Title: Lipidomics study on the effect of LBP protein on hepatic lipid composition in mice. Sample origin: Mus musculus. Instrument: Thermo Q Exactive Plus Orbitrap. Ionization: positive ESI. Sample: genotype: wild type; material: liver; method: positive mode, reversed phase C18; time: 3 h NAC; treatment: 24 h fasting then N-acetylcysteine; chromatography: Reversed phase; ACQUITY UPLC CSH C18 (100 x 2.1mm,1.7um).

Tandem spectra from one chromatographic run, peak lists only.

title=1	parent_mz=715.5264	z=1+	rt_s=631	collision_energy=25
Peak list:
98.0357 1
130.9094 1
166.9926 1
184.0725 2
301.2414 3
327.2304 3
337.2751 1
338.2769 3
383.2571 2
411.2859 2
440.8271 2
578.8824 2
682.6094 1
715.5266 100
$$$$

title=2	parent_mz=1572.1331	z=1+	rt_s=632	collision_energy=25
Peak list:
81.0704 4
85.1016 11
95.0858 4
184.0730 18
385.2726 8
386.2753 6
387.2865 5
389.3042 4
392.2919 4
637.5545 75
653.5493 100
654.5531 16
655.5571 8
778.5701 4
$$$$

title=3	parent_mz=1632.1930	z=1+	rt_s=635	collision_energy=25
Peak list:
86.0968 3
184.0729 100
185.0762 6
838.6354 12
839.6383 14
$$$$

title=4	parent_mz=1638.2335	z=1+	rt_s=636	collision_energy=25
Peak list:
86.0968 5
184.0729 100
198.0892 2
800.6151 12
838.6317 12
1638.2422 4
$$$$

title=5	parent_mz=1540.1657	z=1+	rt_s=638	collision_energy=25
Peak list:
86.0968 3
184.0730 100
629.5501 6
838.6366 20
$$$$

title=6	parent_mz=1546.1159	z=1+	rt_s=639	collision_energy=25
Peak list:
81.0703 3
91.0546 2
95.0858 3
119.0855 2
184.0729 4
203.1791 3
341.3040 3
361.2726 23
387.2879 2
392.2913 12
611.5389 3
653.5488 100
794.5688 2
$$$$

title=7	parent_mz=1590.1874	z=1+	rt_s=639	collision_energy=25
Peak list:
86.0968 4
184.0730 100
653.5491 5
654.5534 8
655.5563 4
838.6341 21
$$$$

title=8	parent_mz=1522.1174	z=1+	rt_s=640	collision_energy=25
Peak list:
95.0859 10
184.0731 22
339.2886 18
361.2728 38
362.2759 15
392.2920 23
393.2950 8
603.5327 7
604.5388 7
629.5494 100
630.5530 86
653.5496 41
654.5529 36
680.5675 6
$$$$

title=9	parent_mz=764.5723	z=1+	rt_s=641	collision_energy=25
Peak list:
86.0967 4
102.1279 88
184.0730 100
185.0764 25
186.0774 10
387.2870 3
623.5022 24
$$$$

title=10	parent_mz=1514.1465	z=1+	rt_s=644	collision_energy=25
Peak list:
86.0968 3
146.9814 2
184.0729 100
762.5992 24
784.5821 2
785.5831 3
786.5919 3
$$$$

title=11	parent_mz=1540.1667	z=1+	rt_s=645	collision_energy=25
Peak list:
86.0968 3
184.0729 100
762.5991 17
788.6154 7
$$$$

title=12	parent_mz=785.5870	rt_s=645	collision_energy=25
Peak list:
86.0968 5
146.9814 5
184.0728 100
602.5190 3
726.5109 3
785.5790 4
$$$$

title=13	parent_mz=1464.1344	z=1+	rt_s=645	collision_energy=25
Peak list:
86.0968 3
184.0729 100
762.5991 27
$$$$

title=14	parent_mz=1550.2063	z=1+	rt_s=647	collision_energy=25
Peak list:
86.0968 4
184.0728 100
762.5994 12
788.6149 12
1550.2103 6
$$$$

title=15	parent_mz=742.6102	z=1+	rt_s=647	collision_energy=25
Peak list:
86.0968 3
184.0730 100
742.6099 4
$$$$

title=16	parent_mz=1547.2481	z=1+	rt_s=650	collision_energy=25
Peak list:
86.0968 3
184.0729 100
759.6376 5
788.6149 10
1547.2377 3
$$$$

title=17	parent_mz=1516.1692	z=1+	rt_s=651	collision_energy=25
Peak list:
86.0968 3
184.0729 100
185.0764 6
788.6149 13
789.6180 14
$$$$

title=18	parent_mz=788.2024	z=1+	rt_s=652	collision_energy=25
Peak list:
86.0968 4
184.0729 100
$$$$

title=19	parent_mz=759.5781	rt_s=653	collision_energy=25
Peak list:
86.0968 4
184.0729 100
618.5530 4
$$$$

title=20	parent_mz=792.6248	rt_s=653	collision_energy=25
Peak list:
81.0703 5
86.0967 5
91.0545 4
95.0858 6
184.0730 100
185.0765 36
186.0774 38
187.0807 8
385.2726 5
386.2763 5
387.2781 4
607.5562 4
651.5336 78
792.6277 10
$$$$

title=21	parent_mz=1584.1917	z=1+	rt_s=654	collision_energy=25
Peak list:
86.0968 3
184.0729 100
185.0763 6
788.6149 14
789.6181 13
$$$$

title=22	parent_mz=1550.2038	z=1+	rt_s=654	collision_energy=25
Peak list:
86.0968 4
184.0729 100
655.5652 2
762.5997 11
788.6146 12
1550.2068 7
$$$$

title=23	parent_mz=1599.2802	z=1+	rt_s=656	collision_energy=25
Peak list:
86.0968 4
184.0729 100
788.6152 9
811.6716 4
1599.2662 3
$$$$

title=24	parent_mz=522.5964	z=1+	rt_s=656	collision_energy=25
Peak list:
184.0731 1
301.2404 1
522.5962 100
$$$$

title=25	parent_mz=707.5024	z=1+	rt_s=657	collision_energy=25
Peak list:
176.7947 15
184.0729 100
301.2055 31
301.2472 33
$$$$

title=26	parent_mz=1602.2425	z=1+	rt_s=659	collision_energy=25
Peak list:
86.0968 4
184.0729 100
185.0765 6
788.6136 7
789.6174 6
814.6302 6
815.6337 7
$$$$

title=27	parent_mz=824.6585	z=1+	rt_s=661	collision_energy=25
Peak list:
81.0704 3
95.0858 3
184.0729 44
252.2677 13
262.2522 5
264.2677 100
266.2839 3
282.2781 11
614.5867 8
626.5859 46
628.6027 6
644.5967 19
683.5844 5
806.6493 7
$$$$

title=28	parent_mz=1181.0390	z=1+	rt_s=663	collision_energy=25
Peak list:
588.5312 100
615.4949 31
$$$$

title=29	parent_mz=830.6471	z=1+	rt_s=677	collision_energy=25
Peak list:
184.0730 7
264.2680 1
265.2714 2
632.6245 1
830.6455 100
$$$$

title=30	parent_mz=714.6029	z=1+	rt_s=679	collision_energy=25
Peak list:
81.0701 53
95.0856 39
121.1003 47
131.0853 47
149.9705 36
159.1166 39
301.2230 96
339.2881 100
340.2907 67
412.8156 36
470.8181 32
$$$$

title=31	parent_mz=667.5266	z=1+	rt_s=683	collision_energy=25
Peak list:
166.8727 1
166.8906 1
301.2269 1
329.2432 2
339.2892 2
361.2703 1
363.2878 1
385.2696 2
667.5243 100
$$$$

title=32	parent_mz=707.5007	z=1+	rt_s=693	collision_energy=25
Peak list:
184.0733 22
247.8805 6
301.2125 13
301.2458 8
498.4946 7
566.6143 7
684.6048 6
707.4995 100
$$$$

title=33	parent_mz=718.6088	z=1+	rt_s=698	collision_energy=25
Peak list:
86.0969 3
184.0730 100
$$$$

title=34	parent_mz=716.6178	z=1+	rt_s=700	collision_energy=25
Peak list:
95.0860 26
97.1018 28
133.0857 36
301.2307 75
314.7927 27
339.2871 37
575.4946 100
$$$$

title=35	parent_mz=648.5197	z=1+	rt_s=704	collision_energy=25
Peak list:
85.1018 4
144.8875 3
193.0134 7
264.2675 4
282.2796 4
300.2890 3
301.2192 5
305.1376 100
323.1467 4
333.1686 91
351.1823 4
365.1951 3
393.2304 3
630.6180 21
$$$$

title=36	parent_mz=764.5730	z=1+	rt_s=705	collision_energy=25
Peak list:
102.1279 100
184.0730 11
185.0764 2
623.5016 16
$$$$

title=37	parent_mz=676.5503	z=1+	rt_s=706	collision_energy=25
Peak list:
250.2520 100
262.2522 41
301.2191 30
307.0025 15
313.2727 17
337.2737 22
379.3214 26
385.8391 12
445.1068 14
521.3948 13
596.5724 21
614.5874 54
641.5491 25
676.5564 28
$$$$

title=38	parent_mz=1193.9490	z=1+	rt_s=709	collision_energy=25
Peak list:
591.4950 63
625.4421 100
$$$$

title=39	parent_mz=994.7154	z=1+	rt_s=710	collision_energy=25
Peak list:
832.6617 1
994.7147 100
$$$$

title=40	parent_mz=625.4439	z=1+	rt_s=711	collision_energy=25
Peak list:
81.0700 1
93.0699 1
95.0854 1
301.2259 2
339.2851 1
340.3443 1
590.5182 1
625.4369 100
$$$$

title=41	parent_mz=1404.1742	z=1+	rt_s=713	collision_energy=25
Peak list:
86.0968 21
92.9609 3
146.9817 13
229.1825 2
631.6196 3
652.5998 81
653.6025 85
776.5920 78
776.7537 4
777.5947 93
835.4801 2
835.6647 80
836.6679 100
1248.3251 2
$$$$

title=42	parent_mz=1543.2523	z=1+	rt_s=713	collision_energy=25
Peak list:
86.0968 3
124.9997 2
184.0730 100
185.0764 6
813.6828 5
814.6862 4
$$$$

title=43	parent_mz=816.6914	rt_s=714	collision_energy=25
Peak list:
86.0969 4
124.9998 2
184.0730 100
185.0764 9
186.0775 7
$$$$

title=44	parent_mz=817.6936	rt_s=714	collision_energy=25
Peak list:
86.0968 4
124.9996 2
184.0729 100
185.0763 16
186.0773 4
$$$$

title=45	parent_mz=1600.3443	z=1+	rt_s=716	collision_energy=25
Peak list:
86.0968 4
184.0729 100
787.6674 4
813.6826 4
$$$$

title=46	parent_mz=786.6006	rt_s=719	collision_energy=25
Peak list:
86.0968 4
184.0729 100
645.5803 3
786.5988 5
$$$$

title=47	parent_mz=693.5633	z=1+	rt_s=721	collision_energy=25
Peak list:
77.0602 2
77.0660 1
693.5593 100
$$$$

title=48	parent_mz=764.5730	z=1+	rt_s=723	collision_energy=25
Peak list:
81.0705 3
95.0861 3
102.1279 100
109.1011 3
184.0728 23
185.0765 7
186.0783 2
491.3714 4
575.4979 3
623.5024 31
$$$$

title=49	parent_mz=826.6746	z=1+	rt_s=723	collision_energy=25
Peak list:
86.0969 3
95.0860 3
162.9556 4
184.0730 59
197.0804 10
252.2679 16
264.2679 100
282.2785 9
616.6017 10
628.6021 45
630.6188 6
646.6118 20
767.5552 6
808.6625 8
$$$$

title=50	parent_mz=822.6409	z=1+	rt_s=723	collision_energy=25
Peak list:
184.0731 1
822.6406 100
$$$$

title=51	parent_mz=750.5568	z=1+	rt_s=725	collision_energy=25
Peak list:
88.1124 100
146.9812 4
184.0726 9
185.0777 3
387.2901 7
451.3396 4
477.3542 4
575.4959 3
626.5859 19
$$$$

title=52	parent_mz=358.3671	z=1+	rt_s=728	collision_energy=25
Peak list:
97.0746 1
110.9298 1
180.8418 1
261.1496 1
301.2086 1
301.2397 1
340.3554 1
340.7361 1
358.3672 100
$$$$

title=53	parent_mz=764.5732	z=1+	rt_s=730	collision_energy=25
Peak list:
102.1279 100
184.0730 8
623.5033 21
$$$$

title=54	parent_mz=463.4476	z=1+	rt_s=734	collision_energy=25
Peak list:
115.8568 1
115.8674 1
407.3838 1
463.4472 100
$$$$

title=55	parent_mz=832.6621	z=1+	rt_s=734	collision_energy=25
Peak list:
184.0732 2
208.1553 1
208.1804 1
832.6616 100
$$$$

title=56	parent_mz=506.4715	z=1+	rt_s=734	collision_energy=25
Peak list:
126.6119 1
506.4707 100
$$$$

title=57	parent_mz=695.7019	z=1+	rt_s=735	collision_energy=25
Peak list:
102.1279 100
264.2682 6
576.5698 2
$$$$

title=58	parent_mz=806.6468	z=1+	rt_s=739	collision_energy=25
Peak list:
86.0968 1
184.0729 17
806.6456 100
$$$$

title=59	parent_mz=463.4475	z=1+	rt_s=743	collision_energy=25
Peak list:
115.8567 1
115.8670 1
301.2340 1
407.3849 1
463.4471 100
$$$$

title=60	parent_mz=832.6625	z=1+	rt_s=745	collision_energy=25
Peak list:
86.0969 1
146.9813 1
184.0730 16
185.0763 2
186.0774 1
208.1546 1
208.1797 1
649.5168 1
773.5048 1
832.6619 100
$$$$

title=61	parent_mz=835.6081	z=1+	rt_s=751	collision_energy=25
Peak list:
86.0968 6
124.9999 2
184.0730 100
185.0765 15
186.0777 2
652.6005 16
776.5930 11
$$$$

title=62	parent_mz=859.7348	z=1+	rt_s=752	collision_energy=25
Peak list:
86.0967 4
146.9814 2
184.0730 100
207.9986 4
252.2694 4
264.2680 23
385.2721 4
386.2743 4
616.6043 14
634.6101 7
676.5331 5
796.6586 5
800.5252 3
801.6768 3
$$$$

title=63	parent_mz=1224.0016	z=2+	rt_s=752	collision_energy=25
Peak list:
86.0970 15
146.9814 5
301.2112 6
640.5993 52
641.6038 24
642.5953 4
764.5925 82
765.5977 42
823.6650 100
824.4943 3
824.6672 52
825.6712 9
1624.3151 4
1625.3160 5
$$$$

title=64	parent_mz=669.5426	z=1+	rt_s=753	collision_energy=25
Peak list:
301.2381 1
311.2937 1
312.2964 1
329.2441 1
341.3034 2
363.2891 2
384.3802 1
385.2708 2
385.3861 1
669.5330 100
$$$$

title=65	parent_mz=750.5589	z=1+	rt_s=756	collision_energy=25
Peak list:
81.0703 3
88.1125 100
95.0858 4
121.1008 2
184.0730 3
387.2866 2
$$$$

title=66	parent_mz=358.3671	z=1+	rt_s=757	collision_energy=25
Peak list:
89.5893 1
89.5944 1
98.2691 1
301.2112 1
358.3671 100
$$$$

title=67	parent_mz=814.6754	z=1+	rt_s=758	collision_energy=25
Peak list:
86.0966 3
184.0731 84
185.0763 9
252.2679 17
264.2681 100
282.2785 8
370.3675 5
604.6017 10
616.6024 46
618.6145 7
629.5477 4
633.6387 3
634.6193 29
796.6692 7
$$$$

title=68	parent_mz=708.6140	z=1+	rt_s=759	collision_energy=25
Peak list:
88.1127 8
102.1282 5
200.0749 3
301.2202 7
439.2033 10
495.2645 85
551.3280 100
551.4266 5
607.3898 97
649.5252 4
663.4530 67
$$$$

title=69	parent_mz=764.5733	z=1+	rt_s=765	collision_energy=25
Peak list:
102.1279 100
184.0728 2
623.5010 11
$$$$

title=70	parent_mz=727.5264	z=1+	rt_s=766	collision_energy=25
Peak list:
75.0008 34
80.9478 34
88.1123 71
197.0808 67
235.0957 59
251.7326 30
279.0762 28
727.5217 100
$$$$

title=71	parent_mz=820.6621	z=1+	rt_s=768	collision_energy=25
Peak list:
184.0728 2
205.1550 1
205.1794 1
820.6608 100
$$$$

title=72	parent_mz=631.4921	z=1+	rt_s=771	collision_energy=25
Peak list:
85.1015 4
193.0127 6
333.1682 100
351.1787 4
374.1948 3
393.2255 4
$$$$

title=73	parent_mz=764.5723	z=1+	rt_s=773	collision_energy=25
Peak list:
102.1278 100
184.0731 3
623.5022 16
$$$$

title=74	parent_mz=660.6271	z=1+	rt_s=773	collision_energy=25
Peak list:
81.0700 4
250.2519 10
252.2674 7
262.2519 100
264.2676 58
276.2659 4
278.2833 18
280.2622 16
282.2770 9
337.2721 4
339.2875 11
624.6037 6
625.5167 4
642.6186 19
$$$$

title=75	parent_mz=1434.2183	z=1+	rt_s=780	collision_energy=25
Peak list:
86.0969 13
93.0726 3
146.9819 7
301.2284 2
654.6152 78
778.6068 100
837.6802 100
$$$$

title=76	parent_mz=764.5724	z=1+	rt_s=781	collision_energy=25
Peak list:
95.0858 2
102.1279 100
184.0731 5
623.5027 20
$$$$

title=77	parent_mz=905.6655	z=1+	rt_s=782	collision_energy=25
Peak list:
86.0967 14
95.0848 2
146.9813 9
184.0734 3
603.5320 3
604.5372 6
605.5457 3
606.5554 6
654.6150 88
778.6071 100
837.6802 81
$$$$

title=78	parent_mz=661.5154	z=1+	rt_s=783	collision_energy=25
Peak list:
81.0698 37
91.1032 29
95.0859 82
184.8027 34
197.0808 74
203.1818 31
262.2524 35
313.2728 37
661.5109 100
$$$$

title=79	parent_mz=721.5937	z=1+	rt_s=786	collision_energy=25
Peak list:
88.1124 1
184.0731 2
421.3294 1
422.3355 2
423.3466 1
424.3495 2
602.5212 2
721.5938 100
$$$$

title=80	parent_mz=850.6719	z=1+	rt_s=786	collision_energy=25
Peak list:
577.5151 1
850.6716 100
$$$$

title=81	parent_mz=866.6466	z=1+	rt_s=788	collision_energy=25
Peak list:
86.0968 1
146.9814 4
184.0729 1
661.6139 1
683.5930 4
807.5852 3
866.6464 100
$$$$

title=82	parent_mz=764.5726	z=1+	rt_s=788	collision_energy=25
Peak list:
102.1280 100
184.0728 3
301.2340 2
623.5027 12
$$$$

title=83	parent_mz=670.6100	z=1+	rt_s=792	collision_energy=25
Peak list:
670.3413 1
670.6094 100
670.8240 1
670.8788 1
$$$$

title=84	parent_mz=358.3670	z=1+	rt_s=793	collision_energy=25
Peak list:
89.5893 2
89.5949 1
226.5050 2
262.8084 1
301.2318 2
358.3670 100
$$$$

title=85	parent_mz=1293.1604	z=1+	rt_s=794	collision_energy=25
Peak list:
644.5956 5
645.5928 4
670.6099 100
671.6137 12
$$$$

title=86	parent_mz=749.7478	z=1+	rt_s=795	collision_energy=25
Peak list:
102.1278 100
264.2678 6
630.6171 2
$$$$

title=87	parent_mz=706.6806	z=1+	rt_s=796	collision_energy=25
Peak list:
122.8853 17
184.0733 56
264.2668 100
301.2176 38
422.3308 37
630.6133 41
$$$$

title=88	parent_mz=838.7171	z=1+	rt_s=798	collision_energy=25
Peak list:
86.0968 11
146.9815 7
184.0731 46
252.2673 7
264.2681 100
282.2784 10
292.2987 32
640.6396 12
653.5464 41
654.6173 10
655.6189 59
658.6489 23
779.6104 50
820.7002 17
$$$$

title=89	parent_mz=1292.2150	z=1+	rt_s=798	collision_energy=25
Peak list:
644.5939 56
670.6093 100
$$$$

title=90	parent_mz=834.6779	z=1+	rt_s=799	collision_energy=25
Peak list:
86.0968 1
184.0729 13
834.6770 100
$$$$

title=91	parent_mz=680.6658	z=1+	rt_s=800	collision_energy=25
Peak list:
88.1127 6
264.2686 18
301.2299 14
429.2051 5
439.2039 12
495.2650 94
551.3286 100
604.6060 6
607.3920 95
662.6429 7
663.4515 53
$$$$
